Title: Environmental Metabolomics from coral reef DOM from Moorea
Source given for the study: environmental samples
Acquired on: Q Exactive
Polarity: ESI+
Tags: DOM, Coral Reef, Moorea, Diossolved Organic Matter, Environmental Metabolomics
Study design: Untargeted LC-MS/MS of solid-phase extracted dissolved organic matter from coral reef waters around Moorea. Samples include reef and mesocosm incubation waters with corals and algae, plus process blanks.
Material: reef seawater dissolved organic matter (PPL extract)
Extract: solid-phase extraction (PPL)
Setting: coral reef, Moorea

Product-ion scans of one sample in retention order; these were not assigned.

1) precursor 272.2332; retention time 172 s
strong (>30%): 227.1757 100.1122
medium (5-30%): 209.1651

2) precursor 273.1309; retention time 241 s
strong (>30%): 273.1306
weak (<5%): 111.0443 161.0812 177.0908 129.0548 113.0600 86.0967 84.0809 138.0909 143.0710

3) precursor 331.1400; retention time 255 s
strong (>30%): 331.1355
medium (5-30%): 273.1316
weak (<5%): 313.1181 299.1028 313.1519 296.1190 109.0649 107.0856 93.0699 97.0649

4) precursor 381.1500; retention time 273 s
strong (>30%): 363.1476 349.1393 345.1347 299.1281 257.1172 317.1411 271.1335 303.1250 317.1089 335.1512

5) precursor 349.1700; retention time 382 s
strong (>30%): 331.1546 317.0956 285.1493 303.1595 331.1912 257.1545 317.1487 229.1221 157.1018 159.1173

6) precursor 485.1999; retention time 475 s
strong (>30%): 485.1960
medium (5-30%): 81.0701 281.1008 107.0857 133.1013 109.0649 93.0700 195.0628 95.0855 121.1012

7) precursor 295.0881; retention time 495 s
strong (>30%): 295.0883
medium (5-30%): 235.1326 217.0420 263.1280 203.1070 135.0807 133.1013 217.1229 277.1799 185.0965

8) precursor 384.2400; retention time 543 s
strong (>30%): 217.1227 161.0600
medium (5-30%): 101.0599
weak (<5%): 261.1487

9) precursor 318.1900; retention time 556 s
strong (>30%): 113.0598
medium (5-30%): 88.0758 132.1020

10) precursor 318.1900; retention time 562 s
strong (>30%): 113.0597
medium (5-30%): 88.0758 132.1020
